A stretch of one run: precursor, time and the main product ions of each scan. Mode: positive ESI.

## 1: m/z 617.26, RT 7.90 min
#MZ,I
598.2362,100
599.2231,56
375.2072,26
607.4816,24
572.3196,20
584.3419,19
497.3515,16
600.2668,16
512.2860,15
501.4666,14

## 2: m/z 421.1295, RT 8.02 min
#MZ,I
321.0822,100
404.1717,41
412.5078,19
376.2876,18
146.8396,17
403.3397,17
322.1135,13
413.3451,12
386.0073,10
338.2976,10

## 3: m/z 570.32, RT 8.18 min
#MZ,I
551.2447,100
552.2434,63
287.1071,57
525.3008,43
537.2405,35
560.4765,30
481.1636,22
509.2648,20
437.2225,17
542.3221,16

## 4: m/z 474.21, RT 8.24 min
#MZ,I
456.1801,100
455.2011,69
464.5257,42
245.0610,39
457.1907,32
465.4712,22
357.1346,20
343.0739,19
359.3721,15
162.9265,14

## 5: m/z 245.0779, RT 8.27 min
#MZ,I
228.1236,100
229.0808,84
129.0170,64
227.1433,29
147.0777,19
175.0443,17
186.1733,14
187.0691,14
83.8768,10
200.1582,9

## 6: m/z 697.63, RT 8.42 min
#MZ,I
679.2682,100
680.2885,42
665.3480,30
637.2244,27
535.1755,23
653.3145,22
688.0995,20
584.3469,13
639.3903,13
419.2667,13

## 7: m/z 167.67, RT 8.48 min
#MZ,I
120.9239,100
94.9427,35
120.0104,26
122.9386,20
148.9970,13
139.0626,13
124.0166,11
150.0158,9
121.9771,8
139.9740,6

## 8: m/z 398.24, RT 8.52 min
#MZ,I
380.0753,100
388.9624,77
210.0454,36
383.1310,36
366.1712,27
251.0812,20
282.1656,19
381.0925,17
352.0785,15
382.1603,13

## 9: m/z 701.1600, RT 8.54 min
#MZ,I
419.3079,100
683.3038,77
682.2740,73
569.0483,35
657.3266,18
691.5269,18
669.2900,16
656.4358,15
655.6506,14
668.3117,13

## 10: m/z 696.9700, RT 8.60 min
#MZ,I
678.2179,100
679.2569,59
664.3583,40
508.2645,25
665.3693,23
652.2538,22
527.2220,21
507.3130,17
653.3406,16
637.2603,16

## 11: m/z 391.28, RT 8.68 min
#MZ,I
373.0826,100
381.9538,53
374.1290,25
331.0260,25
347.1207,24
359.1503,23
345.1177,20
355.0842,15
276.1302,12
305.0880,11

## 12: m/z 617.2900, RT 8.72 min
#MZ,I
598.2657,100
599.1816,60
607.6392,29
572.2946,24
512.2290,20
375.2939,16
558.6074,14
600.2933,14
501.2585,13
584.4204,12

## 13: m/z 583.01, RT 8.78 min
#MZ,I
564.2157,100
565.1628,90
550.3020,44
573.4015,42
547.2668,40
525.2510,39
539.2253,23
538.2721,23
566.3115,20
551.4074,19

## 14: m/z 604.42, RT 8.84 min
#MZ,I
585.2827,100
586.2271,77
375.2210,56
594.5480,50
559.3577,26
571.3272,25
587.3778,24
483.3533,21
415.1575,21
456.3776,18

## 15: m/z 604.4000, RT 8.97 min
#MZ,I
586.2861,100
585.2821,93
594.4973,48
375.2193,39
559.2300,24
587.3348,24
571.3420,21
595.4624,19
486.1809,18
560.2111,18

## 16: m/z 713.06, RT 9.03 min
#MZ,I
680.3967,100
694.3695,86
695.3264,65
463.3293,34
641.2906,31
681.3420,30
375.3454,19
597.5765,19
669.3254,19
668.3083,19

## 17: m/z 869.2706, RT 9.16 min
#MZ,I
851.3206,100
852.3582,68
809.1573,44
707.2396,30
825.2281,30
810.2086,18
837.3337,17
826.2650,15
833.3801,15
527.2504,15

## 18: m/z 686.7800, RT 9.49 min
#MZ,I
668.2510,100
669.2681,82
434.1356,75
353.1149,34
525.2231,34
605.2086,30
627.2286,22
553.2635,20
642.2979,20
571.2406,20

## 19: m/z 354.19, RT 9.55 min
#MZ,I
272.3196,100
344.7800,38
336.1434,33
335.3483,24
283.1267,13
273.0959,12
264.0553,11
344.1407,11
280.2225,8
321.3272,8

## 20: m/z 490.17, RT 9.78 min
#MZ,I
472.2827,100
471.2827,42
473.0403,37
457.2954,32
402.0071,28
480.5172,27
481.4417,20
459.7257,19
331.2426,15
376.2757,15

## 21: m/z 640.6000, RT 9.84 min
#MZ,I
622.3235,100
621.5094,90
607.3182,65
623.1981,59
608.3032,51
630.6996,49
553.3080,43
596.2878,36
525.2141,34
595.3018,29

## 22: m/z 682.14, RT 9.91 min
#MZ,I
663.2947,100
651.0531,85
649.3356,74
589.1471,53
600.0299,50
664.2236,49
651.8325,30
563.2761,29
463.2133,29
637.3004,26

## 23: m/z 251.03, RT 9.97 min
#MZ,I
222.9072,100
233.1766,58
206.9820,34
204.1987,27
241.7451,27
153.0608,25
191.0547,23
234.1088,23
215.0577,22
166.0419,19

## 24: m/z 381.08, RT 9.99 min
#MZ,I
363.0947,100
362.1474,95
372.4098,41
348.1973,35
349.1719,34
334.1378,31
335.1373,22
364.1617,20
219.0867,18
249.1415,15

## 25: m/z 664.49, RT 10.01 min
#MZ,I
645.3043,100
646.2878,80
631.2905,48
463.2151,38
654.5413,36
619.1960,26
647.1955,26
620.2452,25
543.4199,20
603.2899,18

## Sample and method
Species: Aspergillus flavus
Instrument: LTQ FT
Study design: Interactions between the fungus Aspergillus flavus and two Ralstonia solanacearum strains, grown alone or side-by-side on medium, were profiled by mass spectrometry. The design compares co-cultures with monocultures and medium controls under two extraction solvents.
Preparation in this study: Cultures grown alone or side-by-side on agar medium; extracted with butanol or ACN:H2O (one with DMF:H2O:TFA); LTQ FT mass spectrometry.
Sample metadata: extract: acetonitrile:water; treatment: monoculture (grown alone)
Project: Peanut Pathogen Interactions
